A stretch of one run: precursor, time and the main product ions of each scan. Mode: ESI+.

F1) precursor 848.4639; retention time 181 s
848.4644,100.0
694.3238,19.3
695.3387,4.2
845.1870,3.5
579.2588,3.0
809.2198,2.8
748.1917,2.5
749.1857,2.4
845.5058,2.1
807.2212,2.1
846.1926,2.0
785.3290,1.8
750.1995,1.7
785.1812,1.7
431.2477,1.6
808.2133,1.6

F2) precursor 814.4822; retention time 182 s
444.1912,100.0
359.1343,53.0
156.0800,49.8
256.1783,38.9
371.2823,37.3
270.1930,32.7
116.0443,23.8
430.1736,22.9
445.1912,21.8
571.2953,21.3
331.1374,19.0
456.3349,18.6
244.1771,16.6
128.0807,16.1
814.4872,16.1
812.4680,16.0
213.1439,15.9
182.0432,15.7
572.2973,13.3
100.0835,12.6
360.1342,12.6
543.2615,11.6

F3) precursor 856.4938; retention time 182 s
397.2986,100.0
211.1270,39.9
442.1741,32.6
398.2994,28.2
569.2780,24.7
270.1947,24.6
183.1293,20.6
121.0400,20.5
199.1256,17.4
156.0802,16.3
359.1320,14.0
856.4840,12.9
838.4771,11.8
116.0450,11.2
460.1862,10.7
243.1555,10.6
826.4833,8.2
100.0834,7.8
495.2603,7.4
596.3139,6.8
430.1732,6.8
331.1365,6.7

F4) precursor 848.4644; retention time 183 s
848.4626,100.0
694.3289,20.7
695.3277,7.1
846.1824,6.1
748.1917,4.6
808.2254,3.8
161.0378,2.7
790.4821,2.7

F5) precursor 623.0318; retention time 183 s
623.0321,100.0
540.0043,95.0
477.9862,35.0
558.0156,30.4
393.9645,21.2
475.9907,20.0
455.9827,18.8
413.9701,14.6
415.9670,12.0
331.9450,11.1
541.0073,9.2
351.9514,8.2
289.9327,6.3
457.9785,5.7
353.9486,4.5
269.9252,4.3
290.9169,4.1
559.0187,4.1
478.9850,4.0
291.9276,4.0
333.9408,3.8

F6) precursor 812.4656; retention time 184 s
444.1897,100.0
359.1349,48.3
256.1766,38.5
116.0436,31.4
445.1932,25.1
331.1378,12.1
270.1946,10.7
557.2756,10.1
360.1371,9.9
812.4628,9.6
454.3197,8.1
558.2810,7.8
446.1934,7.1
156.0797,6.7
584.3157,6.1
182.0431,5.8
257.1805,5.4
371.2869,4.9
430.1760,4.7
199.1256,4.1
571.2951,4.0
499.2600,3.9

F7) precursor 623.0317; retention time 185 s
623.0317,100.0
540.0045,90.3
477.9858,36.1
558.0150,28.9
475.9893,19.1
393.9636,18.7
455.9827,18.5
415.9660,13.5
413.9704,12.4
331.9441,12.1
541.0063,9.0
351.9518,7.8
289.9312,5.8
457.9776,5.5
290.9158,4.4
353.9478,4.4
287.9358,4.3
269.9246,4.2
291.9266,4.0
395.9593,4.0
478.9830,3.9
333.9403,3.6

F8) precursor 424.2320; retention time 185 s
356.2269,100.0
370.2433,32.7
358.2245,26.9
357.2305,23.1
120.0752,15.5
320.2489,13.2
392.2049,12.1
372.2399,9.7
371.2460,8.4
394.2005,7.0
388.2566,5.9
424.2309,5.1
334.2649,4.8
406.2212,4.6
359.2300,3.9
88.0449,3.5
393.2074,3.2
102.0617,2.9
321.2516,2.5
408.2167,2.3
390.2530,2.2
142.0624,2.0

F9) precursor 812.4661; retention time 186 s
444.1901,100.0
256.1768,51.6
359.1347,45.0
116.0438,28.8
445.1935,24.9
557.2764,15.1
331.1389,13.1
812.4658,10.9
360.1351,9.2
257.1806,8.7
446.1921,8.1
558.2823,6.9
499.2584,6.5
182.0436,6.4
454.3239,6.0
584.3156,6.0
123.0920,5.1
369.2659,4.4
332.1386,3.1
270.1931,2.8
361.1317,2.8
481.2478,2.7

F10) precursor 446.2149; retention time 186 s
410.2377,100.0
374.2596,72.3
412.2369,33.7
411.2401,22.6
375.2620,16.7
413.2354,3.6
376.2620,2.9
370.2462,2.4
137.0342,2.1
374.2050,2.0

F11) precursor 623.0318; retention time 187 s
623.0314,100.0
540.0042,90.0
477.9863,36.9
558.0150,28.2
393.9643,19.0
475.9907,18.9
455.9834,18.6
415.9672,12.5
413.9704,12.3
331.9451,10.3
541.0067,9.0
351.9515,8.1
457.9792,5.4
289.9309,5.2
478.9826,4.5
329.9486,4.1
269.9241,4.1
373.9576,3.7
395.9603,3.5
559.0173,3.5
287.9356,3.4

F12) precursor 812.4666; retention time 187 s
444.1905,100.0
256.1767,51.1
359.1341,46.0
116.0432,28.1
445.1933,24.4
331.1385,16.5
557.2773,14.4
812.4633,13.2
182.0439,10.1
360.1379,9.2
446.1912,8.4
257.1812,7.3
584.3165,6.7
454.3230,6.6
499.2592,6.0
558.2803,5.9
332.1405,4.8
123.0904,4.7
481.2484,4.0
566.3036,3.6
794.4565,2.9
141.1025,2.8

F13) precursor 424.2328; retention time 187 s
356.2274,100.0
370.2442,34.3
358.2252,27.2
357.2301,23.7
320.2496,14.7
120.0748,14.6
392.2050,10.5
372.2426,10.2
371.2474,8.4
394.2030,5.8
388.2526,5.6
406.2179,5.2
424.2353,4.3
359.2255,3.7
88.0440,3.6
408.2204,3.2
321.2524,3.2
334.2643,3.1
393.2103,2.7
102.0611,2.7

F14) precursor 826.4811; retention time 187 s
383.2831,100.0
444.1906,58.6
156.0796,49.1
256.1775,32.5
571.2927,32.2
213.1427,25.6
359.1338,25.3
384.2863,21.9
445.1938,18.1
128.0818,16.9
826.4828,16.4
116.0436,15.7
243.1562,12.2
572.2986,11.6
468.3406,10.2
100.0828,9.1
331.1385,8.9
499.2595,8.0
182.0987,7.6
584.3154,6.0
157.0835,5.8
257.1812,5.7

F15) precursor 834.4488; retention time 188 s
834.4470,100.0
694.3285,22.0
695.3302,8.6
696.3267,3.8
597.2698,2.3
680.3063,1.4
413.2963,1.4
182.1013,1.2
598.2658,1.2
385.2899,1.0
681.3030,1.0
197.0640,1.0
776.4157,1.0

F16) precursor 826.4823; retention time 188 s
383.2834,100.0
444.1909,67.1
156.0797,55.5
256.1772,43.7
571.2931,37.4
213.1425,28.8
359.1339,26.6
384.2862,25.2
826.4815,18.5
445.1937,18.1
116.0437,17.7
128.0817,17.2
572.2964,11.9
468.3394,11.3
243.1558,10.8
182.0977,10.7
100.0829,9.7
182.0440,8.9
499.2591,8.8
584.3141,8.7
331.1389,8.6
257.1793,6.6

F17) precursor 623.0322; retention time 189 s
623.0323,100.0
540.0037,80.2
477.9859,31.3
558.0159,25.8
475.9902,16.2
393.9647,15.3
455.9834,14.7
415.9669,10.0
413.9706,9.7
541.0062,9.1
331.9448,7.9
351.9513,6.9
289.9324,4.9
457.9809,4.1
291.9266,3.6

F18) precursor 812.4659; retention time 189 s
444.1914,100.0
256.1773,56.3
359.1339,46.0
116.0432,28.5
445.1930,26.9
557.2792,16.6
331.1375,15.8
257.1813,9.9
360.1374,9.8
812.4634,8.9
446.1956,7.8
454.3250,7.3
481.2480,5.5
182.0434,5.4
499.2618,5.4
543.2593,5.2
270.1945,4.9
558.2806,4.8
584.3152,4.5
332.1427,4.3
123.0906,3.9
141.1044,3.9

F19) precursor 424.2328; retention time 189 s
356.2269,100.0
370.2421,35.0
358.2231,33.4
357.2303,24.1
120.0752,17.8
320.2484,13.7
392.2043,10.2
372.2411,9.3
371.2452,8.2
388.2550,7.3
406.2217,6.1
394.2026,5.1
359.2274,4.9
88.0449,4.7
424.2324,4.6
321.2509,3.8
408.2228,3.5
102.0635,3.4
334.2656,2.6
142.0623,2.4

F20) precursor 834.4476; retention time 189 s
834.4470,100.0
694.3260,20.0
695.3303,5.5
696.3263,3.1
413.2975,2.6
769.3146,2.0
597.2642,2.0
680.3073,1.6
772.3217,1.6
771.3192,1.5
410.2350,1.5
156.0807,1.3
447.1917,1.3
444.1883,1.2
598.2708,1.0
789.3423,1.0
832.3173,1.0

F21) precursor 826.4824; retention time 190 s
383.2836,100.0
444.1908,62.7
156.0797,53.5
256.1770,42.5
571.2943,34.4
359.1349,29.7
213.1430,26.0
384.2869,23.3
116.0437,18.9
445.1938,17.6
826.4824,17.4
128.0815,16.7
243.1559,14.3
468.3395,12.0
572.2974,11.9
182.0984,9.9
100.0830,9.4
331.1387,9.0
584.3145,8.5
182.0439,8.2
499.2602,7.3
360.1366,7.3

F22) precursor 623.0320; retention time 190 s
623.0318,100.0
540.0046,84.6
477.9854,35.0
558.0153,25.6
475.9893,18.4
393.9642,18.1
455.9829,16.1
413.9713,11.9
415.9668,10.4
541.0071,9.8
331.9442,9.1
351.9507,7.2
457.9786,5.5
289.9320,5.4
353.9475,4.0
373.9577,3.9
290.9152,3.7
478.9856,3.7

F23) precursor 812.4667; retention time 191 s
444.1906,100.0
256.1772,52.8
359.1348,45.4
116.0438,24.7
445.1920,21.5
331.1384,16.1
557.2798,13.8
812.4679,13.4
360.1393,10.0
499.2603,8.6
257.1788,8.6
446.1931,8.2
182.0430,6.8
584.3149,5.9
454.3223,5.4
558.2757,5.4
123.0913,4.9
369.2663,4.7
471.2688,4.2
697.4018,4.1
141.1041,2.8
481.2521,2.8

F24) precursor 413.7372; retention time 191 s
100.0835,100.0
331.1374,53.4
182.0443,48.8
116.0440,42.6
256.1754,41.1
383.2829,35.8
359.1344,28.5
243.1576,27.8
121.0377,26.2
123.0900,23.2
126.9964,16.3
141.1035,13.7
334.1952,11.4
341.2345,9.6
201.1055,9.1
257.1787,9.1
332.1359,8.7
154.0451,8.7
411.2812,7.7
276.0921,7.5
360.1375,6.8
184.0392,6.8

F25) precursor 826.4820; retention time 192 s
383.2837,100.0
444.1909,64.3
156.0796,57.6
256.1770,45.4
571.2936,36.3
359.1352,33.3
213.1426,27.1
384.2865,23.3
116.0437,21.3
128.0814,19.6
445.1949,17.9
826.4818,16.7
243.1553,13.7
182.0982,13.2
100.0828,13.0
572.2968,11.9
331.1389,10.0
468.3386,9.6
499.2596,8.7
584.3143,8.6
182.0434,8.5
257.1795,7.7

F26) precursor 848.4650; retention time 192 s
848.4634,100.0
593.2815,8.1
708.3400,7.4
594.2822,2.9
709.3499,2.8
444.1957,1.9
595.2827,1.3
412.1669,1.1
571.2897,1.0
710.3492,1.0
484.1819,0.9
537.2361,0.9
481.1227,0.9
573.3658,0.8
785.3364,0.8
103.0485,0.8

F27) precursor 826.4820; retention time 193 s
383.2837,100.0
444.1909,62.7
156.0798,55.8
256.1774,44.3
571.2940,34.5
359.1345,28.2
213.1428,27.9
384.2863,26.0
116.0435,21.1
128.0820,19.7
826.4818,16.6
445.1941,16.6
243.1555,13.9
572.2971,12.6
182.0979,11.8
331.1384,11.6
100.0829,11.3
468.3403,10.3
499.2614,7.9
257.1803,7.3
584.3162,7.2
182.0447,6.7

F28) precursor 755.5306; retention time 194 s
755.5316,100.0

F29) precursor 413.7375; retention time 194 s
100.0829,100.0
182.0443,37.1
116.0429,33.4
121.0387,25.7
383.2823,21.8
256.1774,19.7
331.1384,17.1
359.1336,16.6
123.0919,16.4
201.1034,12.4
341.2363,10.3
126.9957,9.7
243.1562,9.6
332.1424,8.2
98.9970,8.0
271.1389,6.0
153.0335,5.6
154.0438,5.5
213.1423,5.3
412.1834,5.3
177.0706,5.1
257.1780,4.9

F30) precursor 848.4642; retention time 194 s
848.4633,100.0
593.2789,9.1
708.3385,4.5
444.1892,2.3
594.2899,2.3
709.3425,2.0
412.1637,1.8
359.1281,1.6
785.3066,1.4

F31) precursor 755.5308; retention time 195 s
755.5312,100.0
752.4625,1.2
325.2260,1.0
753.4905,0.8
309.2320,0.7
87.0680,0.7

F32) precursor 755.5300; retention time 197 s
755.5315,100.0
325.2286,1.5
752.4755,1.5
80.9168,0.7

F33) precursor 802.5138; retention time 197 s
802.5105,100.0
576.3452,7.4
689.4299,6.8
671.4146,3.6
690.4269,3.3
577.3461,2.9
672.4210,2.2
206.1317,1.1
691.4410,1.0
461.2733,0.8

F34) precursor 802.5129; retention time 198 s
802.5109,100.0
576.3353,7.7
689.4246,6.6
671.4110,4.6
690.4368,2.5
461.2701,2.1
577.3461,1.8
672.4160,1.3
206.1337,1.3
691.4291,0.9
800.4494,0.8

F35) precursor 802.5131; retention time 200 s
802.5108,100.0
576.3416,9.0
689.4285,6.7
690.4264,4.6
671.4169,4.0
577.3438,2.8
672.4203,1.7
461.2749,1.2
673.4234,1.1
691.4313,1.0
519.2856,0.9
206.1331,0.7
702.4710,0.7
480.2864,0.7

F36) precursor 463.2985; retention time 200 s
463.2989,100.0
392.1862,14.5
390.1873,5.6
354.2148,5.4
406.2052,4.9
337.1492,4.0
377.1890,3.2
394.1833,3.0
430.1635,2.9
121.0778,2.8
393.1898,2.6
127.0098,2.4
102.0642,2.0
356.2088,1.9
120.0753,1.9
404.2102,1.6
151.0546,1.5
429.1706,1.4
171.0414,1.4
188.0486,1.4
424.2105,1.3

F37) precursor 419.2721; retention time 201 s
419.2715,100.0
297.2667,18.7
298.2721,7.2
293.1225,5.9
127.0108,3.2

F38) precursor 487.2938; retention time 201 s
375.1646,100.0
319.0995,74.5
263.0339,43.7
376.1684,25.3
320.1041,13.9
431.2296,11.1
264.0358,5.9
377.1726,3.4
393.1735,3.3
321.1054,2.6
410.2241,2.6
432.2348,2.6
214.0383,2.1

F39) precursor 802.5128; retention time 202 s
802.5130,100.0
689.4246,7.7
690.4356,5.3
671.4125,4.6
576.3408,4.4
444.1965,3.4
577.3452,2.8
672.4228,1.9
446.1994,1.8
408.2218,1.7
531.2592,1.4
135.0734,1.0
134.0714,0.9

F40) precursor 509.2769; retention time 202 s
509.2775,100.0
507.3259,61.1
453.2138,14.1
393.2335,6.7
243.1169,2.6
165.0698,2.2
453.2802,2.1
397.1477,2.1

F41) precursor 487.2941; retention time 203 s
375.1650,100.0
319.0994,82.6
263.0339,48.3
376.1678,29.1
320.1039,12.6
431.2285,10.0
264.0374,6.4
432.2328,5.6
337.1118,5.1
393.1748,3.9
321.1056,3.6
214.0381,2.7
408.2212,2.6
410.2145,2.5
377.1687,2.5
411.2201,2.0

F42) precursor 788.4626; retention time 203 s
450.2352,100.0
259.1305,69.8
134.0714,60.3
451.2358,35.1
788.4689,31.8
126.0298,24.1
192.0831,20.1
141.0668,18.9
429.2702,14.5
164.0853,13.6
220.0807,13.1
98.0311,11.6
167.0854,11.5
231.1322,11.3
627.3776,10.9
502.3240,10.1
530.3232,10.1
193.1004,9.5
422.2418,9.5
79.0218,7.5
260.1336,7.4
411.2574,7.4

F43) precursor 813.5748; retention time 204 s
813.5725,100.0
810.4451,17.8
811.4484,11.7
721.3809,0.9
355.2717,0.7
134.0699,0.7
548.3107,0.6
531.2589,0.5

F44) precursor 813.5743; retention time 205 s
813.5726,100.0
810.4415,14.9
811.4512,6.8
355.2715,0.7
739.4038,0.6
721.3821,0.5

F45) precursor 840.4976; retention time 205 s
397.3002,100.0
444.1903,64.8
156.0799,42.8
571.2934,39.7
270.1932,27.7
398.3047,25.4
213.1436,25.1
359.1341,23.5
840.4988,22.9
572.2945,16.1
445.1954,15.7
116.0442,13.1
243.1579,12.1
482.3557,10.9
128.0818,10.1
513.2756,9.0
182.0986,8.2
360.1379,8.1
182.0435,7.1
822.4866,7.0
598.3286,7.0
100.0835,6.6

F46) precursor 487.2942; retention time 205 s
375.1658,100.0
319.0990,65.7
263.0342,45.5
376.1684,26.6
320.1020,13.7
431.2333,11.2
410.2203,7.9
337.1056,5.8
210.0412,4.7
214.0399,4.7
432.2339,4.4
264.0400,4.2
178.0117,3.7
411.2265,3.5
97.0377,3.1

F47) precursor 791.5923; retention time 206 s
450.2346,100.0
134.0721,79.8
259.1305,53.0
451.2365,38.5
126.0288,38.5
141.0672,28.5
788.4716,28.4
192.0825,28.0
193.1035,26.9
167.0860,24.4
789.4938,24.4
107.0585,19.1
219.1215,18.4
220.0794,17.9
429.2676,15.0
98.0309,14.0
502.3215,13.9
260.1345,13.4
79.0216,12.0
243.1330,11.0
627.3771,10.6
281.1396,10.0

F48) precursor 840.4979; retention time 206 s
397.2997,100.0
444.1910,74.7
156.0795,48.6
571.2938,42.3
270.1937,33.4
398.3022,29.0
213.1430,26.1
359.1341,25.7
840.4976,25.0
445.1935,19.7
116.0437,15.9
243.1556,15.2
572.2975,14.9
482.3541,12.2
128.0816,11.5
100.0829,10.2
598.3298,9.7
182.0979,9.3
331.1374,8.4
725.4312,7.9
513.2769,7.5
360.1369,6.9

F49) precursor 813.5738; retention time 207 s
813.5731,100.0
810.4422,14.5
811.4419,7.0
355.2718,3.3
811.5267,1.8
79.0221,1.1
511.2824,1.0
721.4063,0.9
331.1893,0.7

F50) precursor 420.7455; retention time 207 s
100.0827,100.0
182.0435,46.0
331.1389,45.2
116.0440,35.4
121.0382,33.3
397.2997,28.7
270.1940,25.9
359.1346,22.4
243.1548,22.1
137.1091,19.8
187.0161,19.2
355.2483,10.9
126.9957,10.7
332.1442,10.5
183.0490,8.7
201.1062,8.3
98.9968,7.1
271.1966,7.0
101.0870,6.2
264.1109,5.9
360.1368,5.8
364.2203,5.5

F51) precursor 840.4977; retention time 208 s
397.2997,100.0
444.1904,67.8
156.0797,47.7
571.2939,39.1
270.1936,33.9
359.1344,27.3
398.3028,25.7
213.1427,23.8
840.4971,22.7
445.1942,19.1
116.0437,17.1
243.1556,15.6
572.2968,14.6
128.0814,13.7
482.3549,10.9
182.0983,10.2
331.1381,8.2
598.3298,8.0
100.0830,7.7
513.2764,7.7
725.4320,7.3
360.1377,6.5

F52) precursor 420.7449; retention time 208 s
100.0830,100.0
182.0434,40.6
331.1379,36.8
116.0438,35.9
359.1331,26.1
397.2990,26.1
121.0388,23.1
137.1086,22.3
270.1925,20.1
243.1553,17.7
355.2495,10.2
201.1049,10.1
101.0868,8.1
332.1432,7.8
187.0178,7.7
135.0563,6.8
360.1386,6.2
98.9968,6.0
150.0670,5.8
126.9957,5.5
264.1078,4.8
154.0457,4.7

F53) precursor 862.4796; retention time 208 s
862.4793,100.0
708.3442,6.8
593.2755,6.5
709.3449,2.6
594.2781,1.7
859.6178,1.2
444.1880,1.0
537.2517,1.0
412.1643,0.8
484.1818,0.7
399.1263,0.7
359.1333,0.6
860.6133,0.6
571.2955,0.5
710.3481,0.5

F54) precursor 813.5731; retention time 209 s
813.5729,100.0
811.4525,2.4
811.5118,2.2
810.4495,2.1
444.1838,1.1

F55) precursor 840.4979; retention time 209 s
397.2997,100.0
444.1907,70.2
156.0796,47.5
571.2937,38.7
270.1935,35.4
359.1346,29.7
398.3029,26.2
213.1427,25.5
840.4973,21.8
445.1938,19.0
116.0437,18.9
243.1553,17.6
128.0816,14.3
572.2960,13.7
482.3552,11.0
100.0831,9.6
182.0979,9.4
331.1382,8.9
598.3304,8.5
513.2751,8.5
725.4327,8.0
360.1371,7.0

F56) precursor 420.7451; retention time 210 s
100.0830,100.0
182.0436,46.3
331.1389,37.8
116.0430,32.7
397.2998,30.6
121.0386,28.7
359.1340,28.0
270.1938,27.3
137.1079,20.7
187.0176,18.7
243.1545,17.5
150.0678,9.9
101.0869,9.6
126.9958,8.9
201.1068,8.3
355.2486,8.2
398.3010,7.6
360.1373,6.9
154.0466,6.7
264.1085,6.5
332.1410,5.3
135.0567,5.2

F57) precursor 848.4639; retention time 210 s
848.4644,100.0
694.3271,18.1
695.3320,8.4
785.3371,3.5
696.3308,2.5
783.3359,2.2
721.4104,1.4
765.4116,1.3
786.3396,1.0
597.2727,1.0
784.3356,0.9
598.2752,0.8
766.4070,0.7
389.1689,0.7
722.4232,0.7
336.1807,0.6
787.3375,0.5
579.2650,0.5
803.3460,0.5

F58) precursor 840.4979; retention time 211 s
397.2995,100.0
444.1908,68.8
156.0797,46.8
571.2936,39.6
270.1936,33.8
359.1344,27.3
398.3029,26.7
213.1430,25.6
840.4966,22.2
445.1934,19.8
243.1557,16.0
116.0437,15.7
572.2966,14.0
128.0816,13.4
482.3549,10.5
598.3297,9.7
182.0980,8.9
331.1385,8.5
100.0830,8.4
513.2757,8.3
182.0436,7.0
725.4332,6.6

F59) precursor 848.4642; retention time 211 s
848.4645,100.0
694.3271,19.1
695.3293,6.5
783.3320,3.4
785.3286,3.3
696.3229,2.1
765.4056,2.1
721.4167,1.8
786.3329,1.5
597.2786,1.2
722.4181,1.2
784.3467,1.1
579.2549,0.9
466.1719,0.9
766.4059,0.8
845.3266,0.8
697.3249,0.8
389.1714,0.7
399.3036,0.7
398.3014,0.7
723.3984,0.7
156.0791,0.6

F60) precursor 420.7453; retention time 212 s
100.0835,100.0
182.0440,33.3
331.1378,31.5
116.0438,26.5
137.1073,19.9
187.0170,18.5
359.1345,16.7
397.2992,16.4
243.1541,16.1
121.0386,15.3
270.1942,13.5
126.9960,8.6
201.1044,7.8
355.2498,7.7
257.1747,7.5
332.1437,7.0
183.0470,6.5
155.1201,6.0
150.0666,5.9
398.3015,5.3
364.2164,4.9
101.0858,4.6

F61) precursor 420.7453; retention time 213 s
100.0831,100.0
187.0173,47.4
182.0431,42.1
331.1382,32.2
116.0438,31.5
397.3004,31.0
270.1940,28.2
121.0392,27.6
359.1335,26.6
257.1748,17.3
243.1563,14.9
137.1075,14.5
355.2493,13.0
201.1039,12.9
332.1420,9.5
150.0689,7.4
126.9935,6.8
298.2704,6.5
360.1354,6.5
364.2188,6.0
398.3037,5.2
299.2753,5.0

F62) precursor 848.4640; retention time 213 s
848.4644,100.0
694.3257,20.7
695.3286,8.0
785.3266,3.9
783.3324,3.8
721.4167,2.7
696.3282,2.4
784.3354,2.4
765.4063,2.2
722.4196,1.6
551.2682,1.6
141.0665,1.5
786.3267,1.2
167.0866,1.2
846.4415,1.1
193.1022,1.1
389.1690,1.0
803.3326,1.0
723.3910,0.9
107.0558,0.9
597.2693,0.9
703.4077,0.7

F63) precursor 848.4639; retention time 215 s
848.4637,100.0
694.3270,20.3
695.3297,7.6
785.3297,5.4
783.3312,3.6
721.4162,3.3
141.0677,3.0
193.1020,2.8
696.3273,2.8
786.3353,2.2
765.4042,2.1
219.1189,2.1
784.3354,2.0
134.0716,1.5
766.4092,1.5
597.2819,1.4
551.2645,1.3
139.0897,1.2
107.0578,1.1
167.0865,1.0
845.3409,1.0
417.2170,1.0

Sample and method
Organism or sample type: Lyngbya sp.
Acquired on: impact HD
Latitude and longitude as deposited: 4.27 S, 152.34 E
Shrimp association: shrimp
Setting: Papua New Guinea
Material: cyanobacterial biomass
Extract: dichloromethane-methanol (2:1)
Title: Moorena bouillonii extracts
Keywords: Cyanobacterium, Moorena bouillonii
MassIVE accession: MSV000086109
